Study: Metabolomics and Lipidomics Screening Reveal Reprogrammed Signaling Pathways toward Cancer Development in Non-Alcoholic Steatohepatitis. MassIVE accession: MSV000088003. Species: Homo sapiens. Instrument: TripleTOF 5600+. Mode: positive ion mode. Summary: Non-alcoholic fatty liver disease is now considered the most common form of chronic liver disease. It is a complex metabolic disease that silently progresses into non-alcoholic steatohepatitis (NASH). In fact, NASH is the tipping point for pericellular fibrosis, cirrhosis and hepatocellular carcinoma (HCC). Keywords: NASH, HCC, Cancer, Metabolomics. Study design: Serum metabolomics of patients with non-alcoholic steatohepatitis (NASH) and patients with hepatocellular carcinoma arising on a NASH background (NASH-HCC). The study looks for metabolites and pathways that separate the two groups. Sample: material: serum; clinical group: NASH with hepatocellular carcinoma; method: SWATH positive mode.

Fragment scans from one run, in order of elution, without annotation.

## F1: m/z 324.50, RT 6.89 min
mz I
60.0794 164
87.0412 156
89.0581 114
103.0369 91
118.0638 192
133.0860 172
144.0794 217
146.0583 586
147.0618 129
163.0929 123
170.0582 100
175.0338 88
188.0692 999
189.0729 134
191.0037 86
207.1211 111
209.0953 92
247.1428 940
248.1434 167
251.1501 84
265.1286 79
269.1263 105
283.1745 143
290.1877 199
297.1521 87
305.1538 211
308.1924 133
321.1288 454

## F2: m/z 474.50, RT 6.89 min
mz I
147.0632 150
188.0686 582
207.0298 131
221.0818 234
247.1413 999
248.1456 191
269.1281 163
281.0495 92
285.0981 207
295.0990 116
341.0164 443
342.0147 119
343.0182 135
369.1200 85
429.0859 261
430.0854 145
431.0860 111
445.1179 283
446.1219 101
447.1182 155
451.2142 90
453.1579 126
455.1907 100
457.2623 88
461.2732 232
462.1352 81
465.1843 141
467.1930 220

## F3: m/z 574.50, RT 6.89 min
mz I
206.9816 107
210.0504 133
247.1395 113
269.1247 392
285.1014 209
409.2199 126
417.2130 255
426.2471 149
505.2970 206
545.2620 109
551.2281 155
553.2612 201
555.2303 232
556.2875 492
557.2800 497
558.2322 152
559.2643 493
559.3098 333
560.2536 110
560.3161 135
561.2660 999
562.2711 213
563.2538 115
565.2380 125
569.2106 195
570.2250 111
571.2434 135
572.3498 261

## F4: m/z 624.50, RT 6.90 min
mz I
221.0841 104
269.1255 313
281.0512 94
285.0988 195
355.0670 440
356.0701 169
374.2041 87
513.3033 86
531.3126 93
600.3824 137
603.2733 111
609.2319 97
610.1837 501
610.3288 132
611.1821 367
611.2703 161
612.1895 299
612.3358 142
613.2064 166
614.1772 136
614.3517 276
616.3663 999
617.2781 104
617.3644 279
618.3749 136
619.3074 97
620.3253 109
622.3412 115

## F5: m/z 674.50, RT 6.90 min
mz I
269.1293 146
285.1000 277
342.0212 81
355.0704 61
429.0920 115
515.2704 181
516.2734 67
616.3649 170
618.2858 64
633.2502 64
638.3464 88
652.1965 89
652.3085 123
654.3369 999
655.3348 352
656.3659 826
657.3678 252
659.2502 76
659.3113 66
665.3829 66
667.3141 67
667.3701 80
668.3506 73
669.2402 96
669.3411 169
670.3192 624
671.3260 130
672.3343 541

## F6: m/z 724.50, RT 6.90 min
mz I
112.8935 287
206.9818 522
269.1233 957
285.1008 999
479.1051 293
495.2284 319
654.3320 389
700.3425 443
702.3227 447
702.4370 311
705.2763 470
707.4086 269
708.4397 268
709.3309 382
710.2610 631
711.3032 583
712.2624 313
712.3736 268
713.2842 269
713.4407 269
715.2883 315
717.2864 496
717.4305 835
718.3005 543
719.2460 612
719.3777 588
720.3167 270
721.2973 540

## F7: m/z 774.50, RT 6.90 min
mz I
206.9832 226
269.1222 258
281.0485 253
285.0963 831
503.1169 188
515.2761 569
527.2760 505
528.2857 385
531.2350 325
543.2709 242
545.2952 365
742.4083 368
750.4713 502
753.4125 201
753.6364 259
755.3864 574
756.3519 286
758.2186 577
759.2261 259
760.2090 402
761.3823 244
764.4252 909
765.4108 999
766.3976 361
767.4151 536
768.4343 230
770.3557 246
770.6516 230

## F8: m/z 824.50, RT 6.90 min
mz I
112.8940 162
206.9842 171
221.0821 158
285.0991 515
515.2736 298
551.5117 187
561.2533 156
573.3087 999
574.3176 317
617.2857 213
656.3629 135
745.3881 215
761.1818 145
767.1390 146
801.6500 149
803.3275 637
806.3391 112
807.2809 300
810.3060 224
814.4196 112
816.6660 188
816.6983 150
818.8339 226
819.2226 113
819.4561 966
820.4144 376
821.4918 188
822.6822 151

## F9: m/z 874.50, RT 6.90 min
mz I
206.9838 158
285.1002 404
559.3225 135
565.5049 161
577.5126 163
610.2915 141
638.3596 325
654.3484 135
836.4792 152
851.7298 176
852.4207 377
852.7452 176
853.4565 198
855.2961 200
857.4269 154
860.3080 134
861.1403 167
861.5311 999
862.5214 424
863.4211 155
863.5191 200
864.4422 311
864.5078 177
868.4347 201
868.5778 156
869.3864 212
872.3822 157
872.6746 200

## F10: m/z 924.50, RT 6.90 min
mz I
206.9823 300
285.0990 871
515.2830 226
902.0751 298
902.4187 375
902.5081 474
903.5311 550
905.5573 298
905.5964 200
906.2956 301
906.5154 400
907.0062 249
907.2943 448
908.2315 999
908.4939 299
909.2405 249
909.9049 249
912.2963 249
915.4470 378
917.4905 250
917.5590 200
919.1810 250
919.4960 200
922.0107 352
922.4656 401
922.5769 201
922.7123 301
922.8882 201

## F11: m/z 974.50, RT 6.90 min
mz I
285.0996 999
286.1001 227
515.2735 327
580.7183 198
951.4555 253
955.2404 254
955.4411 444
960.7303 255
960.9054 255
961.9125 255
962.4645 319
964.0862 574
964.2817 255
965.3871 255
965.4987 447
966.3414 255
966.4379 319
967.2072 702
970.5516 448
972.4091 256
972.5707 743
972.6469 836

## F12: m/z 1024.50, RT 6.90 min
mz I
285.0940 999
286.1003 225
287.0967 264
764.3722 245
985.7496 209
1002.7643 701
1003.4173 280
1003.5381 491
1005.1627 281
1005.3219 211
1005.4064 562
1005.7697 492
1006.1088 283
1006.4109 317
1007.4519 703
1008.4005 422
1008.4383 211
1009.6630 633
1010.3182 281
1010.4574 422
1010.9333 211
1012.7220 634
1013.7191 211
1014.2048 212
1014.5151 423
1015.6489 494
1018.7477 283
1021.4360 354
